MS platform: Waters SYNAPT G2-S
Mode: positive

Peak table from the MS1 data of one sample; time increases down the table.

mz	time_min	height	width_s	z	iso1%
178.9094	0.08	7.9e1	4	-	-
161.0941	0.08	1.0e2	5	-	-
191.9307	0.09	3.6e2	4	-	-
201.8861	0.09	3.4e2	3	-	-
95.9730	0.09	2.4e2	4	-	-
214.9156	0.09	1.0e2	7	-	-
115.9630	0.10	1.8e2	3	-	-
104.0086	0.10	1.6e2	3	-	-
370.8080	0.10	1.0e2	6	-	-
158.9607	0.11	4.4e2	4	-	-
398.7690	0.11	2.0e2	5	-	-
429.2362	0.11	1.4e2	10	-	-
309.8407	0.11	1.1e2	4	-	-
188.9363	0.12	2.0e2	4	-	-
153.9296	0.12	7.6e1	5	-	-
270.8909	0.14	2.3e2	4	-	-
275.8839	0.14	2.2e2	5	-	-
273.8889	0.14	1.2e2	6	-	-
138.9709	0.15	1.5e2	7	-	-
277.8713	0.15	1.3e2	9	-	-
134.4452	0.15	8.6e1	6	-	-
260.8843	0.15	8.2e1	3	-	-
156.9606	0.15	4.1e2	2	-	-
295.8353	0.15	2.3e2	2	-	-
414.7446	0.15	1.2e2	6	-	-
156.8884	0.15	1.0e2	6	-	-
187.1266	0.15	8.1e1	5	-	-
426.9863	0.18	1.1e2	6	-	-
89.9400	0.18	4.8e2	5	-	-
258.8854	0.18	4.4e2	6	-	-
279.8646	0.18	3.0e2	4	-	-
158.9585	0.18	1.9e2	3	-	-
255.8780	0.18	1.2e2	2	-	-
144.9814	0.18	5.1e1	5	-	-
217.8590	0.19	3.7e2	3	-	-
150.9139	0.19	1.7e2	4	-	-
291.8597	0.19	8.7e1	4	-	-
275.8873	0.20	3.2e2	5	-	-
253.8492	0.20	1.1e2	5	-	-
199.1798	0.20	9.8e1	4	-	-
139.9867	0.21	3.2e2	2	-	-
247.8937	0.21	2.3e2	3	-	-
328.8246	0.21	1.6e2	11	-	-
296.9051	0.21	9.0e1	5	-	-
104.0089	0.22	2.0e2	4	-	-
182.9598	0.22	1.6e2	6	-	-
133.9107	0.22	1.6e2	10	-	-
138.9503	0.22	1.4e2	2	-	-
382.8331	0.22	1.3e2	3	-	-
219.8947	0.23	1.1e2	5	-	-
151.9215	0.23	4.4e2	9	-	-
194.1142	0.23	1.5e2	4	-	-
139.9614	0.23	1.1e2	4	-	-
138.9161	0.23	1.0e2	9	-	-
138.9622	0.24	2.0e2	5	-	-
196.9100	0.24	1.8e2	9	-	-
102.0120	0.24	1.4e2	6	-	-
125.9856	0.24	1.1e2	8	-	-
98.9607	0.25	3.9e2	7	-	-
213.8870	0.25	3.6e2	2	-	-
385.8218	0.25	1.1e2	5	-	-
124.9562	0.25	1.1e2	7	-	-
177.1246	0.25	1.0e2	4	-	-
340.8207	0.25	8.5e1	4	-	-
184.8823	0.26	3.3e2	3	-	-
331.8238	0.26	1.8e2	4	-	-
250.8989	0.26	1.5e2	8	-	-
370.8107	0.26	1.4e2	6	-	-
141.9821	0.26	1.2e2	9	-	-
323.8305	0.26	9.6e1	8	-	-
191.9174	0.27	1.3e2	7	-	-
391.7926	0.27	8.2e1	7	-	-
137.9865	0.27	2.9e2	9	-	-
89.0701	0.27	9.0e1	5	-	-
187.1251	0.27	7.5e1	11	-	-
172.8602	0.28	2.0e2	8	-	-
141.9348	0.28	1.5e2	6	-	-
279.8631	0.28	1.4e2	2	-	-
117.9347	0.29	5.3e2	5	-	-
193.9188	0.29	3.3e2	9	-	-
230.8900	0.29	2.6e2	7	-	-
220.8737	0.29	2.0e2	10	-	-
295.8356	0.29	1.6e2	1	-	-
208.9442	0.30	1.6e2	4	-	-
619.9738	0.30	1.1e2	5	-	-
188.9374	0.30	1.0e2	3	-	-
186.9555	0.30	7.1e1	4	-	-
301.0730	0.31	3.0e2	3	-	-
150.9141	0.31	1.9e2	7	-	-
112.9665	0.31	1.4e2	8	-	-
116.9766	0.31	9.6e1	4	-	-
275.8890	0.32	2.5e2	4	-	-
246.8590	0.32	1.6e2	5	-	-
194.9304	0.32	5.4e1	3	-	-
99.9682	0.33	2.4e2	4	-	-
294.8259	0.33	9.4e1	3	-	-
138.9715	0.33	1.8e2	5	-	-
143.9578	0.33	1.2e2	8	-	-
192.9312	0.33	1.2e2	5	-	-
230.8828	0.33	1.1e2	5	-	-
175.9174	0.34	1.1e2	5	-	-
191.9385	0.35	3.0e2	3	-	-
223.9049	0.35	2.5e2	4	-	-
209.9795	0.35	1.3e2	7	-	-
310.8457	0.35	1.2e2	6	-	-
173.8691	0.35	1.7e2	4	-	-
179.0625	0.35	1.3e2	3	-	-
290.8570	0.36	2.2e2	7	-	-
309.8401	0.36	1.7e2	5	-	-
181.9855	0.36	1.3e2	3	-	-
117.9595	0.36	1.3e2	4	-	-
263.8616	0.36	1.2e2	7	-	-
460.8062	0.36	8.4e1	4	-	-
230.8879	0.37	2.5e2	4	-	-
197.9162	0.37	1.9e2	2	-	-
97.0290	0.37	1.7e2	4	-	-
177.1260	0.37	1.6e2	3	-	-
359.8230	0.37	1.3e2	3	-	-
112.9664	0.37	1.3e2	4	-	-
228.2330	0.37	1.0e2	3	-	-
130.0073	0.37	9.8e1	8	-	-
136.9302	0.38	5.3e2	2	-	-
177.9499	0.38	3.3e2	5	-	-
275.8868	0.38	2.8e2	4	-	-
413.2617	0.38	1.9e2	4	-	-
220.8712	0.38	1.7e2	14	-	-
247.8945	0.38	1.1e2	4	-	-
192.9258	0.38	1.1e2	3	-	-
247.8799	0.38	8.0e1	9	-	-
307.8567	0.39	2.2e2	2	-	-
114.9699	0.39	1.7e2	3	-	-
116.4369	0.39	1.4e2	4	-	-
242.8826	0.39	9.7e1	7	-	-
130.9658	0.40	8.9e2	6	-	-
270.8880	0.40	4.8e2	6	-	-
115.9633	0.40	2.6e2	12	-	-
156.0411	0.40	1.7e2	4	-	-
331.8206	0.40	1.5e2	4	-	-
296.9012	0.40	1.0e2	3	-	-
281.8913	0.40	9.8e1	4	-	-
208.9425	0.41	4.1e2	7	-	-
166.9571	0.41	3.6e2	2	-	-
247.8906	0.41	2.2e2	11	-	-
71.9295	0.41	1.9e2	5	-	-
171.1478	0.41	1.8e2	8	-	-
161.9699	0.41	1.7e2	6	-	-
175.9180	0.41	1.0e2	9	-	-
194.1160	0.42	2.5e2	10	-	-
266.8780	0.42	1.4e2	7	-	-
249.8752	0.42	1.4e2	3	-	-
149.9061	0.43	2.2e2	7	-	-
140.9592	0.43	2.1e2	5	-	-
191.9312	0.43	1.8e2	7	-	-
96.9704	0.43	7.9e1	4	-	-
236.8440	0.43	2.0e2	14	-	-
169.9074	0.43	1.8e2	4	-	-
295.8340	0.43	1.8e2	8	-	-
295.8438	0.43	1.2e2	5	-	-
279.8613	0.43	1.2e2	9	-	-
168.9535	0.43	8.8e1	5	-	-
268.9104	0.44	3.4e2	5	-	-
234.8600	0.44	2.1e2	20	-	-
101.9638	0.44	7.7e1	17	-	-
95.9732	0.45	2.5e2	3	-	-
170.0963	0.45	8.8e1	8	-	-
98.9607	0.46	3.9e2	4	-	-
275.8856	0.46	2.5e2	9	-	-
338.8404	0.46	1.2e2	5	-	-
268.8917	0.46	1.0e2	10	-	-
255.8752	0.46	7.3e1	5	-	-
150.9110	0.46	7.0e1	7	-	-
281.8422	0.47	4.8e2	2	-	-
196.9105	0.47	2.0e2	2	-	-
295.8394	0.47	1.4e2	5	-	-
177.1261	0.47	1.4e2	6	-	-
293.8436	0.47	1.3e2	8	-	-
116.9743	0.47	1.2e2	15	-	-
250.8967	0.47	1.0e2	2	-	-
141.9345	0.47	1.0e2	11	-	-
169.9046	0.47	2.5e2	7	-	-
114.9639	0.47	1.5e2	4	-	-
219.0565	0.47	1.4e2	2	-	-
177.9000	0.47	9.4e1	6	-	-
195.9200	0.48	1.9e2	4	-	-
398.7730	0.48	1.9e2	5	-	-
246.8598	0.48	1.7e2	7	-	-
429.2350	0.48	1.6e2	7	-	-
220.8790	0.48	1.5e2	8	-	-
133.9117	0.51	1.7e2	4	-	-
234.8952	0.51	9.9e1	7	-	-
138.9633	0.52	3.1e2	8	-	-
184.8829	0.52	2.9e2	7	-	-
98.9697	0.52	2.1e2	6	-	-
179.9903	0.52	1.3e2	13	-	-
280.0942	0.53	4.7e2	21	-	-
241.8820	0.53	3.5e2	4	-	-
201.9545	0.53	2.3e2	9	-	-
187.1251	0.53	2.0e2	8	-	-
279.8651	0.53	1.5e2	6	-	-
290.8566	0.53	1.3e2	5	-	-
242.8831	0.53	1.0e2	6	-	-
301.0715	0.53	4.0e2	2	-	-
149.0220	0.53	2.4e2	6	-	-
253.8469	0.53	2.0e2	5	-	-
156.0759	0.53	2.0e2	9	-	-
141.9828	0.53	1.6e2	6	-	-
293.8531	0.53	1.3e2	5	-	-
188.9372	0.53	1.2e2	4	-	-
96.9713	0.53	9.7e1	9	-	-
191.9351	0.54	3.1e2	5	-	-
161.0949	0.54	1.8e2	6	-	-
100.9557	0.54	1.8e2	8	-	-
125.4426	0.54	1.5e2	4	-	-
263.8678	0.54	1.2e2	5	-	-
207.9834	0.55	3.1e2	3	-	-
322.8677	0.55	2.0e2	12	-	-
150.9144	0.55	2.0e2	3	-	-
262.8548	0.55	1.6e2	6	-	-
112.9652	0.55	1.3e2	9	-	-
143.9566	0.55	1.1e2	6	-	-
194.9517	0.55	8.5e1	4	-	-
177.1265	0.56	1.5e2	7	-	-
139.9618	0.56	9.6e1	5	-	-
185.8918	0.56	9.0e1	5	-	-
328.8284	0.57	1.7e2	10	-	-
133.0651	0.57	1.1e2	5	-	-
273.8908	0.57	8.9e1	3	-	-
191.9314	0.58	2.3e2	4	-	-
111.9675	0.58	1.9e2	14	-	-
277.8697	0.58	1.6e2	4	-	-
94.9649	0.58	1.4e2	12	-	-
279.8583	0.58	1.2e2	5	-	-
247.8878	0.58	1.1e2	3	-	-
273.8508	0.58	6.7e1	4	-	-
193.9185	0.59	3.2e2	6	-	-
307.8565	0.59	2.2e2	4	-	-
179.0623	0.59	1.7e2	3	-	-
170.0950	0.59	1.1e2	4	-	-
268.9077	0.60	4.8e2	2	-	-
199.1792	0.60	1.2e2	14	-	-
131.9284	0.60	1.1e2	3	-	-
192.9226	0.60	1.0e2	3	-	-
100.9311	0.60	1.6e2	11	-	-
282.8475	0.60	1.1e2	6	-	-
112.1116	0.63	6.6e2	4	-	-
160.1796	0.63	2.7e2	2	-	-
231.9128	0.64	7.7e2	6	-	-
230.8892	0.64	6.3e2	7	-	-
170.9445	0.66	1.1e3	6	-	-
215.9116	0.66	5.8e2	4	-	-
70.9794	0.66	4.4e2	6	-	-
315.8646	0.66	3.0e2	6	-	-
84.0108	0.66	3.0e2	6	-	-
272.9402	0.69	4.4e2	5	-	-
212.8398	0.77	5.6e2	6	-	-
186.0758	0.81	4.3e2	4	-	-
128.1061	0.84	8.3e2	6	-	-
233.0612	0.84	6.1e2	8	-	-
94.0644	0.84	3.5e2	7	-	-
112.9554	0.84	2.6e2	10	-	-
366.1375	0.84	1.9e2	6	-	-
175.1166	0.86	1.0e3	10	-	-
335.0934	0.86	8.0e2	7	-	-
127.0379	0.86	5.7e2	8	-	-
261.0365	0.86	3.3e2	9	-	-
118.9194	0.86	3.1e2	10	-	-
204.0845	0.86	2.5e2	6	-	-
335.0720	0.89	9.2e2	7	-	-
186.1110	0.89	8.7e2	7	-	-
241.1524	0.89	6.5e2	10	-	-
120.9531	0.89	5.0e2	9	-	-
373.0288	0.89	3.8e2	7	-	-
229.0293	0.89	3.7e2	6	-	-
357.0529	0.89	3.2e2	6	-	-
109.0279	0.89	3.0e2	10	-	-
219.9289	0.89	2.6e2	8	-	-
313.0135	0.89	2.4e2	10	-	-
163.9757	0.89	1.5e2	7	-	-
122.9503	0.89	1.4e2	8	-	-
298.9895	0.91	9.4e2	7	-	-
283.0161	0.91	8.9e2	9	-	-
194.1160	0.91	7.7e2	7	-	-
166.9572	0.91	6.0e2	8	-	-
336.9472	0.91	4.9e2	7	-	-
354.8508	0.91	4.5e2	7	-	-
338.8851	0.91	4.4e2	5	-	-
80.9725	0.91	3.0e2	9	-	-
173.0196	0.95	5.0e2	8	-	-
187.8711	0.95	3.9e2	8	-	-
385.8022	0.95	3.6e2	6	-	-
220.9261	0.95	3.5e2	7	-	-
256.8859	0.95	3.2e2	6	-	-
261.0550	0.95	1.8e2	6	-	-
416.8706	0.95	1.8e2	9	-	-
350.8543	0.95	1.6e2	5	-	-
467.8068	0.97	2.6e2	4	-	-
369.8294	0.97	2.4e2	8	-	-
112.9989	0.97	2.2e2	5	-	-
348.8546	0.99	3.5e2	8	-	-
160.0589	0.99	3.2e2	4	-	-
143.9679	0.99	2.1e2	3	-	-
386.8028	0.99	1.6e2	7	-	-
192.9319	0.99	1.5e2	9	-	-
228.8966	0.99	1.3e2	12	-	-
179.0643	0.99	6.7e1	5	-	-
153.9102	1.00	5.2e2	10	-	-
194.9356	1.00	3.5e2	10	-	-
183.9212	1.00	2.1e2	10	-	-
483.7747	1.00	2.0e2	4	-	-
370.8351	1.00	1.6e2	4	-	-
220.9185	1.00	1.2e2	3	-	-
158.9506	1.01	2.3e2	7	-	-
256.9692	1.01	2.2e2	6	-	-
252.8768	1.01	1.9e2	8	-	-
368.9277	1.02	3.7e2	6	-	-
383.8907	1.02	2.4e2	2	-	-
203.0019	1.02	1.7e2	6	-	-
256.8901	1.02	9.8e1	5	-	-
254.9724	1.02	7.5e2	5	-	-
252.9406	1.02	3.8e2	4	-	-
368.9168	1.02	2.7e2	2	-	-
126.9685	1.02	1.6e2	3	-	-
195.9394	1.02	6.3e1	5	-	-
277.9699	1.03	9.2e2	4	-	-
172.9744	1.03	7.4e2	4	-	-
231.9649	1.03	4.3e2	4	-	-
195.9206	1.03	4.2e2	5	-	-
143.9493	1.03	3.5e2	3	-	-
156.9968	1.03	2.1e2	2	-	-
187.9743	1.03	2.0e2	2	-	-
263.0161	1.03	1.4e2	4	-	-
324.9677	1.03	1.0e2	3	-	-
288.9852	1.04	5.5e2	3	-	-
241.9256	1.04	3.5e2	7	-	-
308.9052	1.04	3.5e2	4	-	-
223.9158	1.04	3.1e2	5	-	-
328.9737	1.04	3.0e2	4	-	-
322.9686	1.04	2.3e2	3	-	-
361.0491	1.04	2.2e2	4	-	-
178.9909	1.04	1.9e2	4	-	-
347.8517	1.04	1.9e2	3	-	-
166.0723	1.04	1.8e2	4	-	-
177.9097	1.04	1.7e2	4	-	-
97.9696	1.04	1.7e2	2	-	-
224.9235	1.04	1.4e2	3	-	-
115.9549	1.04	1.2e2	5	-	-
314.9124	1.04	1.1e2	4	-	-
390.8945	1.04	8.9e1	5	-	-
306.9947	1.04	8.8e2	4	1	14
292.9293	1.04	4.3e2	3	-	-
286.9234	1.04	4.3e2	3	-	-
131.9291	1.04	3.9e2	9	-	-
270.9395	1.04	3.1e2	4	-	-
154.9647	1.04	2.3e2	5	-	-
208.9683	1.04	2.2e2	3	-	-
229.9736	1.04	2.0e2	5	-	-
240.9198	1.04	1.9e2	5	-	-
273.0064	1.04	1.8e2	3	-	-
133.9266	1.04	1.6e2	17	-	-
213.9305	1.04	1.5e2	3	-	-
229.0306	1.04	1.2e2	3	-	-
140.0698	1.04	1.2e2	4	-	-
192.9750	1.04	1.0e2	7	-	-
159.9441	1.04	1.0e2	5	-	-
190.9826	1.04	7.6e1	3	-	-
255.9752	1.05	2.4e2	2	-	-
344.9507	1.05	2.2e2	2	-	-
210.9582	1.05	2.0e2	3	-	-
139.9793	1.05	1.6e2	2	-	-
426.9417	1.05	1.0e2	3	-	-
164.9865	1.05	6.3e1	2	-	-
352.9507	1.06	2.6e2	5	-	-
390.9018	1.06	1.8e2	6	-	-
404.9703	1.06	1.4e2	4	-	-
191.9333	1.06	1.2e2	5	-	-
110.9745	1.06	9.6e1	5	-	-
219.9318	1.06	7.2e1	3	-	-
152.9032	1.06	3.0e2	7	-	-
276.9554	1.06	1.8e2	2	-	-
406.8709	1.06	1.6e2	2	-	-
156.0768	1.06	1.5e2	4	-	-
196.9284	1.06	1.3e2	4	-	-
444.8316	1.06	1.1e2	2	-	-
308.9007	1.07	3.1e2	3	-	-
196.8761	1.07	2.0e2	2	-	-
229.0165	1.07	2.0e2	1	-	-
308.8941	1.07	1.9e2	3	-	-
90.9022	1.07	1.3e2	3	-	-
260.9681	1.07	9.4e1	5	-	-
128.9955	1.07	8.7e1	2	-	-
130.9653	1.07	1.9e2	6	-	-
177.1283	1.07	1.3e2	3	-	-
212.8403	1.07	7.9e1	3	-	-
301.2930	1.08	4.1e2	3	-	-
171.1479	1.08	2.2e2	2	-	-
292.9215	1.08	1.7e2	6	-	-
219.9921	1.08	1.0e2	5	-	-
298.9919	1.08	9.7e1	2	-	-
249.8710	1.09	6.6e2	7	-	-
270.9432	1.09	2.4e2	1	-	-
